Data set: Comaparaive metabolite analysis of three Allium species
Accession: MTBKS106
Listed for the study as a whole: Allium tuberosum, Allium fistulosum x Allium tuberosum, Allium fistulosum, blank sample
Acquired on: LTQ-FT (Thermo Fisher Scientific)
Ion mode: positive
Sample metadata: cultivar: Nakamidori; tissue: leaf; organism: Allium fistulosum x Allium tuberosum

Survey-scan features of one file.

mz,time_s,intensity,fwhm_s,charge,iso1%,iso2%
311.995,161,2.0e5,38,-,-,-
235.181,164,3.7e5,11,-,-,-
308.002,167,4.2e5,9,-,-,-
235.181,167,3.5e5,6,-,-,-
235.181,171,3.2e5,11,-,-,-
308.002,184,5.1e5,8,-,-,-
235.181,193,4.5e5,40,1,13,-
308.001,194,7.4e5,15,-,-,-
309.998,194,7.3e5,24,1,13,35
309.999,206,4.6e5,9,1,14,-
308.002,206,4.5e5,12,-,-,-
311.995,211,1.6e5,5,1,13,-
311.995,222,1.7e5,14,-,-,-
311.995,229,1.9e5,23,-,-,-
235.181,234,3.4e5,12,1,16,-
308.002,237,5.0e5,12,1,13,103
235.181,237,3.8e5,15,1,14,-
309.999,252,5.0e5,7,1,13,3
309.998,257,4.7e5,12,1,14,38
235.181,272,3.7e5,11,-,-,-
308.002,276,5.3e5,6,1,25,-
308.001,278,1.1e6,11,1,12,96
609.272,278,8.5e5,21,-,-,-
235.181,278,5.3e5,11,1,12,-
311.995,278,3.9e5,33,1,12,12
611.288,278,2.3e5,26,-,-,-
376.039,278,1.3e5,15,-,-,-
265.954,278,1.3e5,7,-,-,-
308.001,284,4.7e5,15,-,-,-
235.181,284,3.6e5,9,1,15,-
235.181,298,4.2e5,11,-,-,-
309.998,304,6.6e5,24,1,12,39
610.276,304,1.5e5,11,-,-,-
235.181,307,4.3e5,36,-,-,-
308.002,308,4.3e5,6,1,18,-
235.181,310,3.3e5,6,-,-,-
308.002,320,4.0e5,6,-,-,-
308.001,326,7.2e5,11,1,12,97
235.181,338,4.3e5,12,1,14,-
308.001,346,4.6e5,8,-,-,-
311.996,352,2.4e5,12,1,14,12
308.001,353,8.5e5,19,1,12,101
311.995,353,3.3e5,29,1,10,9
611.289,353,1.9e5,53,-,-,-
810.938,353,1.5e5,10,2,51,-
610.276,367,1.3e5,11,-,-,-
235.181,368,6.4e5,26,-,-,-
325.113,375,5.9e5,7,-,-,-
315.128,377,2.8e5,7,-,-,-
458.186,389,9.4e5,7,1,18,-
800.301,389,3.3e5,5,-,-,-
1142.415,389,1.9e5,5,-,-,-
157.097,389,1.8e5,7,-,-,-
685.239,393,3.0e5,11,1,27,-
1027.354,393,2.6e5,9,1,35,-
325.113,393,2.3e5,7,-,-,-
712.199,394,3.1e5,11,2,55,-
702.266,394,2.7e5,14,1,27,-
883.257,394,2.2e5,11,2,67,-
1054.314,394,2.0e5,11,2,70,-
504.192,396,4.0e5,7,1,17,-
360.150,396,2.6e5,16,-,-,-
541.141,396,2.5e5,11,2,39,-
738.151,396,2.0e5,14,1,24,-
846.309,396,1.7e5,5,-,-,-
381.079,396,1.6e5,19,-,-,-
235.180,403,1.4e5,10,-,-,-
609.280,406,5.6e5,21,1,28,5
810.415,411,2.0e5,19,2,78,-
235.180,411,1.2e5,9,-,-,-
205.064,415,4.1e6,6,1,6,-
355.099,415,2.0e6,4,1,13,-
382.110,415,1.1e6,4,-,-,-
178.053,415,1.0e6,7,1,10,5
332.134,415,2.5e5,4,-,-,-
664.115,415,2.1e5,7,-,-,-
178.054,415,1.4e5,7,-,-,-
205.065,416,7.5e5,12,-,-,-
500.142,416,1.7e5,6,-,-,-
416.158,418,4.0e5,5,-,-,-
235.181,431,1.2e5,10,-,-,-
378.036,457,1.6e5,7,-,-,-
438.980,467,4.0e5,34,1,12,-
437.973,467,3.3e5,34,-,-,-
631.008,467,1.9e5,25,-,-,-
210.061,471,1.3e5,29,-,-,-
647.075,475,2.6e5,41,1,23,-
235.180,478,1.3e5,36,-,-,-
235.180,497,1.3e5,8,-,-,-
205.064,614,2.6e6,5,-,-,-
664.115,614,1.8e5,5,-,-,-
438.980,629,3.7e5,13,1,11,-
437.973,629,3.0e5,16,1,7,13
631.008,629,2.5e5,11,1,16,-
210.061,629,1.3e5,11,-,-,-
548.204,687,5.6e5,9,2,48,-
444.156,687,3.2e5,11,2,38,-
340.109,687,2.3e5,13,2,24,-
470.108,689,1.7e5,15,1,13,-
173.128,743,3.0e5,9,1,8,-
